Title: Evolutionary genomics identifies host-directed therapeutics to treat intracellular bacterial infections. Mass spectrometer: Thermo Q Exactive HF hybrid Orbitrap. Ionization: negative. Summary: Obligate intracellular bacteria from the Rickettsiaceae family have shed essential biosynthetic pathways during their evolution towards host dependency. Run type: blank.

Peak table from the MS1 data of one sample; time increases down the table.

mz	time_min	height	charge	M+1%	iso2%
415.0211	2.90	5.1e4	-	-	-
223.0202	2.90	1.2e5	-	-	-
262.0381	2.90	7.6e4	-	-	-
348.0773	2.90	6.4e4	-	-	-
250.0739	2.90	5.8e4	-	-	-
316.1024	2.90	5.1e4	-	-	-
133.0120	2.91	6.0e5	-	-	-
150.0262	2.91	3.1e5	-	-	-
132.0156	2.91	2.9e5	-	-	-
188.1112	2.91	2.7e5	-	-	-
159.0080	2.91	2.6e5	-	-	-
194.9885	2.91	2.3e5	-	-	-
177.0189	2.91	2.1e5	-	-	-
162.9823	2.91	1.8e5	-	-	-
103.0244	2.91	1.2e5	-	-	-
113.9888	2.91	1.2e5	-	-	-
247.0283	2.91	9.3e4	-	-	-
220.0623	2.91	8.1e4	-	-	-
297.0925	2.91	8.1e4	-	-	-
219.0272	2.91	8.1e4	-	-	-
233.0041	2.91	7.6e4	-	-	-
317.0988	2.91	6.3e4	-	-	-
245.0024	2.91	5.6e4	-	-	-
114.0196	2.91	5.5e4	-	-	-
252.9980	2.91	5.3e4	-	-	-
175.0263	2.91	5.3e4	-	-	-
263.0345	2.91	5.1e4	-	-	-
318.0468	2.91	5.0e4	-	-	-
272.0995	2.91	5.0e4	-	-	-
183.1286	2.92	6.3e5	1	9	-
183.0908	2.92	3.3e5	-	-	-
259.0010	2.92	2.3e5	-	-	-
209.0785	2.92	1.6e5	-	-	-
308.9980	2.92	1.6e5	-	-	-
272.9789	2.92	9.2e4	-	-	-
153.8685	2.92	8.8e4	-	-	-
291.1025	2.92	7.9e4	-	-	-
289.0114	2.92	7.2e4	-	-	-
224.9991	2.92	5.7e4	-	-	-
231.0063	2.92	5.2e4	-	-	-
437.0231	2.92	5.1e4	-	-	-
130.0171	2.93	7.6e4	-	-	-
347.9178	2.94	2.7e5	1	13	16
241.0409	2.94	2.0e5	-	-	-
80.9651	2.94	8.1e4	-	-	-
339.0083	2.94	7.9e4	-	-	-
336.9929	2.94	6.7e4	-	-	-
203.0154	2.94	6.2e4	-	-	-
89.0052	2.95	6.5e5	-	-	-
289.1067	2.95	5.1e5	1	9	-
271.0962	2.95	4.3e5	-	-	-
226.0928	2.95	3.5e5	1	12	46
323.0771	2.95	2.6e5	1	16	16
288.1103	2.95	2.5e5	-	-	-
130.9924	2.95	2.4e5	-	-	-
221.0559	2.95	2.4e5	-	-	-
467.0965	2.95	2.4e5	1	25	22
209.0040	2.95	2.0e5	-	-	-
140.9860	2.95	2.0e5	-	-	-
283.0078	2.95	1.8e5	-	-	-
349.0734	2.95	1.3e5	-	-	-
373.0105	2.95	1.3e5	-	-	-
135.9874	2.95	1.2e5	-	-	-
366.1656	2.95	9.6e4	-	-	-
370.0156	2.95	9.3e4	-	-	-
296.0961	2.95	9.2e4	-	-	-
112.9633	2.95	8.3e4	-	-	-
326.9890	2.95	7.0e4	-	-	-
307.0022	2.95	6.8e4	-	-	-
374.0106	2.95	6.3e4	-	-	-
341.9286	2.95	6.2e4	-	-	-
279.0702	2.95	6.2e4	-	-	-
303.9788	2.95	5.9e4	-	-	-
459.0666	2.95	5.8e4	-	-	-
61.9792	2.95	5.7e4	-	-	-
312.0102	2.95	5.6e4	-	-	-
127.0399	2.95	5.3e4	-	-	-
421.0117	2.95	5.1e4	-	-	-
219.0589	2.95	7.2e5	-	-	-
329.0128	2.95	4.6e5	1	16	-
389.1540	2.95	3.2e5	1	24	-
324.0101	2.95	1.1e5	-	-	-
134.9950	2.95	9.1e4	-	-	-
322.0808	2.95	7.9e4	-	-	-
159.9390	2.95	6.8e4	-	-	-
455.0140	2.95	6.0e4	-	-	-
252.0014	2.95	6.0e4	-	-	-
131.0191	2.95	5.1e4	-	-	-
115.0036	2.95	5.0e4	-	-	-
88.0088	2.96	1.6e5	-	-	-
243.0379	2.96	7.3e4	-	-	-
202.9979	2.96	7.2e4	-	-	-
368.9991	2.96	6.1e4	-	-	-
185.0890	2.97	1.1e5	-	-	-
140.0958	2.97	1.1e5	-	-	-
346.9239	2.97	1.0e5	-	-	-
203.0925	2.97	8.0e4	-	-	-
605.1813	2.97	7.6e4	-	-	-
297.0751	2.97	7.6e4	-	-	-
238.9949	2.97	6.3e4	-	-	-
353.0242	2.97	5.6e4	-	-	-
252.0731	2.97	5.1e4	-	-	-
134.0141	2.97	2.5e5	-	-	-
183.0668	2.97	1.7e5	-	-	-
301.9815	2.97	1.6e5	-	-	-
457.0681	2.97	1.5e5	1	24	-
183.0953	2.97	1.4e5	-	-	-
136.9913	2.97	9.3e4	-	-	-
141.0556	2.97	8.1e4	-	-	-
267.0438	2.97	5.1e4	-	-	-
218.0135	2.98	7.1e4	-	-	-
90.9884	2.99	2.1e5	-	-	-
184.0793	2.99	1.3e5	-	-	-
251.0697	2.99	3.1e5	-	-	-
211.0181	2.99	2.5e5	-	-	-
221.0044	2.99	5.5e4	-	-	-
183.0980	3.00	8.8e4	-	-	-
222.9836	3.00	5.5e4	-	-	-
145.0505	3.01	2.6e5	-	-	-
91.0193	3.01	2.3e5	-	-	-
184.0790	3.01	7.2e4	-	-	-
183.0350	3.02	3.1e5	-	-	-
88.0040	3.02	6.4e4	-	-	-
134.0141	3.02	2.3e5	-	-	-
132.0156	3.02	2.1e5	-	-	-
187.0611	3.02	7.6e4	-	-	-
151.0196	3.03	6.8e4	-	-	-
183.1304	3.05	1.3e5	-	-	-
124.9817	3.06	7.3e4	-	-	-
222.9996	3.07	6.0e4	-	-	-
191.0924	3.08	5.5e4	-	-	-
91.0004	3.08	7.6e4	-	-	-
221.8516	3.10	6.5e4	-	-	-
301.8260	3.11	8.6e4	-	-	-
228.8836	3.11	5.5e4	-	-	-
164.9838	3.12	6.5e4	-	-	-
150.0232	3.13	5.7e4	-	-	-
238.9122	3.13	6.7e4	-	-	-
205.8396	3.14	1.1e5	-	-	-
223.8487	3.14	5.7e4	-	-	-
138.9874	3.16	1.6e5	-	-	-
153.9980	3.17	7.1e4	-	-	-
91.0002	3.18	6.6e4	-	-	-
184.9929	3.18	5.3e4	-	-	-
173.9260	3.19	1.9e5	-	-	-
236.9795	3.19	5.0e4	-	-	-
207.9185	3.19	1.1e5	-	-	-
299.8291	3.19	8.1e4	-	-	-
263.8523	3.20	7.8e4	1	27	-
137.9911	3.20	5.2e4	-	-	-
134.8946	3.20	5.1e4	-	-	-
112.9883	3.23	8.3e4	-	-	-
91.0192	3.23	2.1e5	-	-	-
113.0079	3.23	7.1e4	-	-	-
90.9883	3.24	2.0e5	-	-	-
90.9872	3.26	1.8e5	-	-	-
134.0141	3.26	1.5e5	-	-	-
180.8996	3.29	2.2e5	-	-	-
191.0561	3.29	6.3e4	-	-	-
100.9336	3.29	7.0e5	-	-	-
143.0348	3.29	1.9e5	-	-	-
136.9097	3.29	9.5e4	-	-	-
258.9157	3.29	7.0e4	-	-	-
129.0192	3.30	7.7e4	-	-	-
133.0120	3.31	1.5e5	-	-	-
265.8501	3.31	8.7e4	-	-	-
134.0141	3.35	1.3e5	-	-	-
240.9109	3.35	1.2e5	-	-	-
163.8973	3.35	8.2e4	-	-	-
113.0067	3.35	5.9e4	-	-	-
170.8707	3.35	1.1e5	-	-	-
182.8964	3.35	7.3e4	-	-	-
140.9860	3.39	2.2e5	-	-	-
102.9568	3.39	8.1e4	-	-	-
98.0247	3.39	7.5e4	-	-	-
172.8677	3.39	7.4e4	-	-	-
197.8897	3.39	6.1e4	-	-	-
285.9085	3.39	5.2e4	-	-	-
120.0603	3.40	4.7e5	1	4	-
116.0352	3.40	3.2e5	-	-	-
100.0040	3.42	5.6e4	-	-	-
151.0226	3.45	7.4e4	-	-	-
91.0192	3.46	2.1e5	-	-	-
202.0380	3.48	1.0e5	-	-	-
203.0346	3.49	1.5e5	1	25	-
181.0716	3.49	1.0e5	-	-	-
133.0505	3.49	9.3e4	-	-	-
98.9391	3.49	5.5e4	-	-	-
94.9250	3.50	6.1e4	-	-	-
159.0276	3.51	8.8e4	-	-	-
138.0388	3.52	1.1e5	-	-	-
177.0381	3.52	8.7e4	-	-	-
234.9546	3.52	7.3e4	-	-	-
133.0313	3.53	4.1e5	-	-	-
205.0333	3.53	7.8e4	-	-	-
93.0458	3.54	2.7e5	-	-	-
237.0050	3.54	1.0e5	-	-	-
213.0043	3.54	5.7e4	-	-	-
71.0138	3.54	5.1e4	-	-	-
227.0673	3.54	1.4e5	-	-	-
